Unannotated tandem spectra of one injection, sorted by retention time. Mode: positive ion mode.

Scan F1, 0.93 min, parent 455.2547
m/z (Th)  Rel. Int.
===================
455.257   100
59.063    26
337.206   2
438.186   1
438.302   1
392.914   1

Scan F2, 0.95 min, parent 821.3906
m/z (Th)  Rel. Int.
===================
407.184   100
437.194   91
821.379   39
479.241   33
761.182   5
761.313   4

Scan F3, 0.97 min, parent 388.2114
m/z (Th)  Rel. Int.
===================
388.211   100
371.203   25
315.136   14
163.076   8
371.316   4
157.099   4
343.154   3
371.229   3
175.013   3
259.080   2
129.058   2
221.158   2
133.064   2
289.269   1
173.125   1
328.081   1
183.121   1
59.061    1
111.046   1
305.116   1
170.113   1

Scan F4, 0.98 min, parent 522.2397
m/z (Th)  Rel. Int.
===================
449.148   100
505.220   38
393.085   28
522.238   20
337.026   19
260.989   14
437.197   10
393.105   8
105.072   8
119.050   5

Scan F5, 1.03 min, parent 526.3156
m/z (Th)  Rel. Int.
===================
526.319   100
100.112   19
365.151   15
427.209   14
509.395   5
473.355   5
119.085   4
293.135   4
341.184   4
493.308   4
468.309   4
405.944   3
509.375   3
327.211   3
413.349   2
133.064   2
395.174   2
509.251   2
509.315   2
491.390   2
249.196   1
508.339   1

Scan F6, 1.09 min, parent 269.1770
m/z (Th)  Rel. Int.
===================
100.989   100
98.985    95
269.177   58
213.114   32
157.051   23
212.112   14
156.050   11
80.975    10
155.047   9
82.980    4
99.991    4

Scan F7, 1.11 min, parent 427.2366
m/z (Th)  Rel. Int.
===================
427.236   100
59.064    26
100.114   19
366.982   10
119.085   4
133.061   3
323.039   2

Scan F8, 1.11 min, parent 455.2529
m/z (Th)  Rel. Int.
===================
455.255   100
59.063    48
419.339   4
392.973   3

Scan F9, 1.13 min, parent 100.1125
m/z (Th)  Rel. Int.
===================
55.058    100
83.088    73
100.114   66
53.041    5

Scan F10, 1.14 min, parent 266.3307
m/z (Th)  Rel. Int.
===================
249.172   100
231.123   96
183.185   67
165.006   50
211.110   41
182.052   38
150.029   34
206.080   30
224.140   26
126.072   24
123.051   23
238.188   22
224.126   21
183.120   19
165.093   18
224.102   16
123.046   16
122.033   16
111.062   15
115.077   11
182.093   9
150.134   9

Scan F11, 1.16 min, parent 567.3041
m/z (Th)  Rel. Int.
===================
301.140   100
567.304   50
289.152   43
507.151   9

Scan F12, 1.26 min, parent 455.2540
m/z (Th)  Rel. Int.
===================
455.252   100
59.063    28
119.086   18
419.351   5
100.116   4
391.353   4
133.065   3
397.207   2
395.149   2
187.099   1

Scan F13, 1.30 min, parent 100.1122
m/z (Th)  Rel. Int.
===================
55.058    100
83.088    80
100.114   71
53.043    5

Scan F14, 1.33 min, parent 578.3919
m/z (Th)  Rel. Int.
===================
520.340   100
578.393   14
184.073   11
502.328   7

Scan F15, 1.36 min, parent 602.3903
m/z (Th)  Rel. Int.
===================
544.339   100
602.395   14
184.074   11
526.330   6
104.107   4

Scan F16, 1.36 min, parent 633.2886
m/z (Th)  Rel. Int.
===================
633.285   100
573.264   74
571.178   16
517.231   13
616.177   12
334.166   9
502.318   6
59.064    5
616.208   5
616.306   4
104.105   4
513.290   4
517.245   3
498.142   3
334.179   3

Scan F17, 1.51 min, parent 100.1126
m/z (Th)  Rel. Int.
===================
55.058    100
83.088    71
100.115   64
53.042    5

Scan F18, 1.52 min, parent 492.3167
m/z (Th)  Rel. Int.
===================
475.299   100
363.173   99
419.234   49
492.321   44
307.110   36
251.048   21
100.113   12
251.058   8
391.195   8
475.383   6
419.213   5
447.167   5

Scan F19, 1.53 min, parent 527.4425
m/z (Th)  Rel. Int.
===================
527.440   100
59.063    20
184.070   3
113.099   2
100.113   1

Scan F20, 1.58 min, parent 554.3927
m/z (Th)  Rel. Int.
===================
496.340   100
184.073   13
554.393   13
478.329   8

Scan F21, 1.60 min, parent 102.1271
m/z (Th)  Rel. Int.
===================
102.130   100
60.048    77
60.085    15
58.069    10
74.098    5

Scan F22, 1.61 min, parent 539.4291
m/z (Th)  Rel. Int.
===================
521.419   100
503.419   39
539.427   32
391.359   10
486.399   10
518.334   8
223.166   8
522.445   7
504.431   6
485.389   6
467.381   6
522.412   5
343.262   5
284.167   4
504.416   4
468.401   4

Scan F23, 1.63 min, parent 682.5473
m/z (Th)  Rel. Int.
===================
682.551   100
518.318   77
605.265   62
622.305   60
583.258   21
605.287   20
496.336   18
459.257   16
519.217   14
545.257   10
100.114   7
665.297   6
104.111   6
367.044   6
516.179   6
415.256   5
665.464   5
620.270   5
184.071   4
664.410   3

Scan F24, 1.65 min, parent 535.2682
m/z (Th)  Rel. Int.
===================
476.223   100
59.064    43
414.962   15
104.108   12
229.000   11
256.973   11
436.261   7

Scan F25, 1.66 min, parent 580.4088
m/z (Th)  Rel. Int.
===================
522.356   100
184.075   33
580.412   18

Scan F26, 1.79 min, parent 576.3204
m/z (Th)  Rel. Int.
===================
477.218   100
576.322   100
435.173   86
229.003   28
183.044   12
100.113   12
379.114   10
559.292   7
165.031   6

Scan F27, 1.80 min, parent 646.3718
m/z (Th)  Rel. Int.
===================
646.377   100
547.276   20
413.200   16
100.113   8
279.121   6
119.085   6
549.497   4
133.065   3
427.173   2
628.409   2
586.267   2
586.282   2
615.311   1
561.324   1
88.122    1
460.277   1
235.153   1

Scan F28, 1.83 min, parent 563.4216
m/z (Th)  Rel. Int.
===================
339.251   100
518.269   9
88.113    8
459.138   7
545.415   6
503.301   6
320.195   6
464.190   5
462.302   5
397.202   5
503.138   4
501.143   4

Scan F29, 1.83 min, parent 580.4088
m/z (Th)  Rel. Int.
===================
522.356   100
184.074   11
504.347   6

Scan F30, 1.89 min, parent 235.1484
m/z (Th)  Rel. Int.
===================
220.123   100
235.151   79
179.107   36
205.099   26
219.111   13
189.068   6
100.113   5
190.085   5

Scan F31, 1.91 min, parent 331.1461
m/z (Th)  Rel. Int.
===================
235.149   100
220.125   68
331.142   15
205.102   13
98.985    12
91.056    11
206.088   8
314.155   8
254.986   8
150.029   8
313.133   7
189.066   7
223.160   6
149.023   6
176.984   5
281.112   5
174.990   5
271.143   5
247.088   4

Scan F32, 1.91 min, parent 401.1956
m/z (Th)  Rel. Int.
===================
341.098   100
88.075    96
280.923   81
296.954   61
322.900   43
84.085    33

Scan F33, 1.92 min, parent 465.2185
m/z (Th)  Rel. Int.
===================
235.147   100
331.146   71
465.224   60
220.127   57
237.168   25
299.117   23
234.145   20
213.052   14
195.048   14
404.930   13
366.206   13
281.103   11
119.085   11
448.351   11
313.139   9
405.210   7
197.072   5

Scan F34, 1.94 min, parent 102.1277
m/z (Th)  Rel. Int.
===================
102.129   100
60.048    89
60.084    17
74.099    8
58.069    7

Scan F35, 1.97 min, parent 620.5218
m/z (Th)  Rel. Int.
===================
465.181   100
620.524   62
533.292   19
100.113   18
259.014   16
521.249   15
213.054   11
409.122   8
521.422   7
532.289   6
88.114    6

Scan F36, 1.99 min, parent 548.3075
m/z (Th)  Rel. Int.
===================
548.309   100
531.273   46
119.087   12
489.239   9
184.074   8
503.255   6
104.109   4
397.201   4
530.365   3
492.271   3
263.130   3
447.191   3
411.179   3
133.066   3
433.201   2
313.121   2

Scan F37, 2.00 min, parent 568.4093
m/z (Th)  Rel. Int.
===================
510.356   100
568.410   14
184.074   11
492.346   7

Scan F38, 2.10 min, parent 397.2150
m/z (Th)  Rel. Int.
===================
119.087   100
263.128   25
135.080   11
129.054   8
133.065   7
115.062   6
69.038    6
91.057    4
199.110   4

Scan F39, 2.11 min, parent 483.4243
m/z (Th)  Rel. Int.
===================
283.177   100
284.179   95
466.382   82
133.087   39
89.061    25
177.113   14
134.089   13
178.118   9
240.158   8
90.064    7
239.148   7
283.204   6
481.884   6
466.420   5
465.382   5
283.275   4

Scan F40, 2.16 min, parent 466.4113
m/z (Th)  Rel. Int.
===================
466.407   100
449.370   24
239.151   14
431.359   13
413.345   12
171.142   11
406.179   7
406.209   6
395.344   6
421.350   5
431.338   5
88.117    4
403.352   4
187.153   4
279.233   4
403.374   3
387.331   3
345.208   3
100.114   3
239.137   2
425.142   2
405.223   2

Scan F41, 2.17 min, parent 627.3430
m/z (Th)  Rel. Int.
===================
627.343   100
97.077    28
371.224   3
139.118   2
59.065    1

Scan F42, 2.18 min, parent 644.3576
m/z (Th)  Rel. Int.
===================
644.363   100
531.273   33
119.088   12
459.289   9
459.265   8
603.222   7
221.140   7
546.351   6
235.143   6
307.115   6
584.255   5
584.286   5
177.114   3
608.235   3
531.247   3
114.092   3
263.123   2
133.087   1
114.106   1

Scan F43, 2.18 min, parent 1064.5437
m/z (Th)  Rel. Int.
===================
576.328   100
531.271   26
1004.625  25
551.434   10
808.677   9
944.413   8
556.264   6
552.442   6

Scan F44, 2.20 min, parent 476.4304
m/z (Th)  Rel. Int.
===================
476.431   100
296.198   75
295.195   43
356.218   29
100.113   25
355.212   9
416.276   6
356.258   6
416.247   4
377.323   3

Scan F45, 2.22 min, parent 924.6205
m/z (Th)  Rel. Int.
===================
394.355   100
864.587   54
377.333   31
377.320   30
864.463   28
924.618   21
864.318   16
546.345   16
847.627   16
864.631   12
394.384   11
195.123   9
866.618   8
554.278   6

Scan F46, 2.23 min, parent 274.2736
m/z (Th)  Rel. Int.
===================
257.135   100
131.084   89
173.135   82
215.135   76
88.112    59
257.112   50
102.094   31
151.116   26
59.066    24
95.048    20
221.126   15
113.953   11
100.115   10
89.035    10

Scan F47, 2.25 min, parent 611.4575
m/z (Th)  Rel. Int.
===================
551.436   100
295.196   79
611.451   17
524.368   15
594.476   11
576.458   11
594.504   7
184.073   7
355.223   7
576.481   6

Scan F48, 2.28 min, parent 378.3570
m/z (Th)  Rel. Int.
===================
279.094   100
378.359   73
100.112   12
151.096   12
257.968   10
256.964   8
201.047   8
295.185   7
295.164   6
256.958   4

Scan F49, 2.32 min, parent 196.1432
m/z (Th)  Rel. Int.
===================
113.952   100
154.977   71
196.146   23
112.053   20
71.944    19
154.097   12
69.962    12
54.942    6

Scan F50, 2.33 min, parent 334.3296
m/z (Th)  Rel. Int.
===================
334.329   100
133.069   42
299.226   38
251.196   12
247.013   9
111.045   8
274.179   3
189.065   3
105.079   2

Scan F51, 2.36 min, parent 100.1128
m/z (Th)  Rel. Int.
===================
55.058    100
83.088    77
100.114   64

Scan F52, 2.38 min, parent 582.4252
m/z (Th)  Rel. Int.
===================
524.372   100
582.425   13
184.073   10
506.361   7

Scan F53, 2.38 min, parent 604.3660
m/z (Th)  Rel. Int.
===================
546.353   100
604.362   66
487.280   45
322.209   8
321.206   7
74.099    7
104.108   5

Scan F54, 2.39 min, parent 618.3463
m/z (Th)  Rel. Int.
===================
531.276   100
88.114    55
119.086   22
397.202   18
88.077    18
263.124   10
133.065   8
559.193   7
411.175   6
546.346   5
411.194   4
100.112   4

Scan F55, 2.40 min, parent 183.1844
m/z (Th)  Rel. Int.
===================
183.186   100
141.099   10
84.082    8
100.040   7
166.121   7
59.066    7
82.068    7
101.111   6
141.144   5
55.057    5
84.044    5
77.040    5
141.066   4
59.062    4

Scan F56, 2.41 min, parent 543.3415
m/z (Th)  Rel. Int.
===================
543.346   100
395.181   22
506.350   12
104.109   6
439.170   6
513.805   5
437.218   5
162.948   4
341.306   3
483.175   3
447.225   3
447.293   3
346.962   2
506.388   2
483.155   2
439.195   2
377.165   2
236.984   1
330.219   1
506.375   1
133.096   1
260.929   1

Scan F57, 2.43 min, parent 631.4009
m/z (Th)  Rel. Int.
===================
546.357   100
532.276   77
487.283   27
531.276   22
100.113   21
119.085   21
327.226   19
263.131   14
397.207   10
412.181   9
133.064   9
120.092   6
104.104   5
398.209   4
101.117   4

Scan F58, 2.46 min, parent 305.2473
m/z (Th)  Rel. Int.
===================
263.153   100
100.115   73
175.075   70
222.114   67
95.087    57
245.070   56
228.111   54
139.001   49
303.209   47
111.118   41
184.970   38
288.169   38
245.053   35
221.107   33
140.955   33
288.141   32
263.181   29
242.216   28
113.060   26
263.106   25
200.182   25
163.145   23

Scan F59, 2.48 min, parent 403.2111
m/z (Th)  Rel. Int.
===================
403.214   100
321.205   8
280.933   7
342.961   6
320.210   3
321.228   3
343.190   3
100.116   3
362.201   2
259.150   2
217.035   2
343.087   1
329.145   1
194.923   1
262.143   1
147.054   1
237.137   1
196.927   1
181.093   1
236.939   1
329.177   1
304.189   1

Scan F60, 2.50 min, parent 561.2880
m/z (Th)  Rel. Int.
===================
561.288   100
59.063    9
455.149   5
479.206   4
501.130   4
543.386   2
427.167   2
100.114   1
459.213   1
455.165   1
440.966   1
310.943   1
520.273   1
479.182   1
478.050   1

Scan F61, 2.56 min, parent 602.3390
m/z (Th)  Rel. Int.
===================
433.150   100
482.187   93
602.344   80
482.168   47
100.112   44
542.359   39
497.974   38
417.255   35
377.090   33
542.344   33
542.274   30
542.210   20

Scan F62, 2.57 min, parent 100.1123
m/z (Th)  Rel. Int.
===================
55.058    100
83.088    77
100.114   69

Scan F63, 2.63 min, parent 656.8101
m/z (Th)  Rel. Int.
===================
639.311   100
637.307   85
583.249   39
581.245   33
656.810   26
654.334   13
640.310   10
582.244   10
527.187   8
525.181   8

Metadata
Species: Homo sapiens
Study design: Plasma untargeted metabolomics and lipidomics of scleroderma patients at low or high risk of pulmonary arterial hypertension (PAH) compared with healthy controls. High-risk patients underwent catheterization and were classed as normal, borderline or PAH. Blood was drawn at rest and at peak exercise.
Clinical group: healthy control
Material: plasma
Method: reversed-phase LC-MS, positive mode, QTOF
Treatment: peak exercise
Study: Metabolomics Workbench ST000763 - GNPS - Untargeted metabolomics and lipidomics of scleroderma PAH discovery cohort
